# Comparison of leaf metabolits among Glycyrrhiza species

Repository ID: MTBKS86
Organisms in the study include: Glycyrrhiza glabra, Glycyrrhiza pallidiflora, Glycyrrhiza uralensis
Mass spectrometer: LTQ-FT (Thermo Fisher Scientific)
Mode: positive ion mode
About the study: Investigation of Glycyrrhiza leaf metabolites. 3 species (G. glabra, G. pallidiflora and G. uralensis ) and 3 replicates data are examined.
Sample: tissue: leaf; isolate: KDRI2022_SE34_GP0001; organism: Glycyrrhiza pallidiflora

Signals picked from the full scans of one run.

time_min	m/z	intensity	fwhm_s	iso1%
40.01	909.440	4.6e4	14	61
40.01	675.237	3.3e4	14	27
40.01	472.260	3.2e4	19	-
40.01	471.771	2.3e4	19	52
40.01	588.338	2.2e4	22	-
40.01	1027.480	2.0e4	19	-
40.01	593.293	1.9e4	22	43
40.01	610.212	1.8e4	19	-
40.05	965.449	6.3e4	19	53
40.05	311.995	1.8e4	24	-
40.10	317.059	2.9e4	11	-
40.14	487.254	9.8e4	13	-
40.14	622.380	2.9e4	19	27
40.14	504.264	2.3e4	16	-
40.14	509.229	2.1e4	10	-
40.19	1067.542	2.3e4	18	48
40.19	627.336	1.9e4	21	-
40.23	941.512	5.0e4	11	41
40.23	555.317	3.1e4	19	-
40.23	540.613	2.2e4	92	107
40.23	495.165	2.1e4	11	-
40.27	548.343	6.6e4	11	24
40.27	810.400	4.2e4	69	-
40.27	351.253	2.6e4	7	-
40.30	1125.686	4.5e4	186	-
40.33	380.032	7.5e4	28	22
40.33	308.001	7.3e4	28	-
40.33	609.256	5.8e4	263	44
40.33	810.373	3.7e4	163	85
40.33	1086.558	2.0e4	19	-
40.33	813.292	1.9e4	6	52
40.35	387.097	3.5e4	9	19
40.35	1046.591	2.4e4	6	-
40.35	595.309	2.3e4	19	-
40.35	811.921	2.0e4	69	-
40.37	1015.548	5.7e4	10	68
40.37	377.042	4.7e4	47	-
40.37	590.354	3.0e4	19	-
40.37	1021.538	2.6e4	9	-
40.37	828.475	1.8e4	9	38
40.40	379.039	3.1e4	37	18
40.40	311.995	2.1e4	29	-
40.42	811.420	6.1e4	203	-
40.42	469.354	3.5e4	95	-
40.45	380.032	6.0e4	12	-
40.45	609.271	3.9e4	250	50
40.45	236.184	2.3e4	22	-
40.48	1069.559	5.5e4	14	55
40.48	1085.555	3.7e4	24	-
40.50	540.612	2.1e4	21	-
40.55	479.134	5.8e4	9	26
40.55	425.196	4.8e4	11	34
40.55	1123.596	2.8e4	174	-
40.55	927.496	2.5e4	9	-
40.55	811.403	2.2e4	24	-
40.58	377.042	3.7e4	14	-
40.58	257.081	2.4e4	8	-
40.60	447.178	1.8e4	8	-
40.66	549.394	6.1e4	11	33
40.66	899.449	4.9e4	11	43
40.66	743.438	4.8e4	11	40
40.66	511.291	4.3e4	11	30
40.66	899.481	4.1e4	11	54
40.66	905.471	3.8e4	11	48
40.66	945.483	3.8e4	10	50
40.66	564.317	3.3e4	11	34
40.66	569.272	3.2e4	11	27
40.66	905.438	3.2e4	11	48
40.66	567.404	2.9e4	11	-
40.66	940.529	2.3e4	14	-
40.70	529.301	6.6e4	16	36
40.70	1061.554	4.5e4	17	57
40.70	921.484	3.6e4	11	54
40.70	564.349	1.9e4	11	-
40.75	930.544	3.6e4	9	46
40.78	913.496	5.7e4	9	49
40.78	913.463	5.2e4	12	52
40.78	935.499	4.5e4	9	40
40.78	309.999	4.2e4	17	-
40.82	273.112	9.7e4	7	-
40.82	551.283	8.6e4	10	29
40.82	273.107	2.0e4	10	-
40.86	944.560	7.0e4	16	56
40.86	941.453	5.9e4	17	50
40.86	941.490	4.1e4	17	51
40.86	949.515	3.5e4	14	59
40.86	647.380	2.7e4	12	-
40.86	687.373	2.7e4	10	-
40.86	682.417	2.6e4	10	-
40.86	665.360	2.6e4	10	33
40.86	927.533	2.3e4	12	56
40.86	546.328	2.1e4	12	-
40.86	941.538	1.9e4	21	43
40.91	583.400	5.8e4	14	35
40.91	963.494	3.9e4	19	72
40.94	1067.544	6.4e4	14	55
40.94	1089.526	6.3e4	14	58
40.94	957.507	5.8e4	11	45
40.94	741.422	3.6e4	11	68
40.94	573.762	2.3e4	9	56
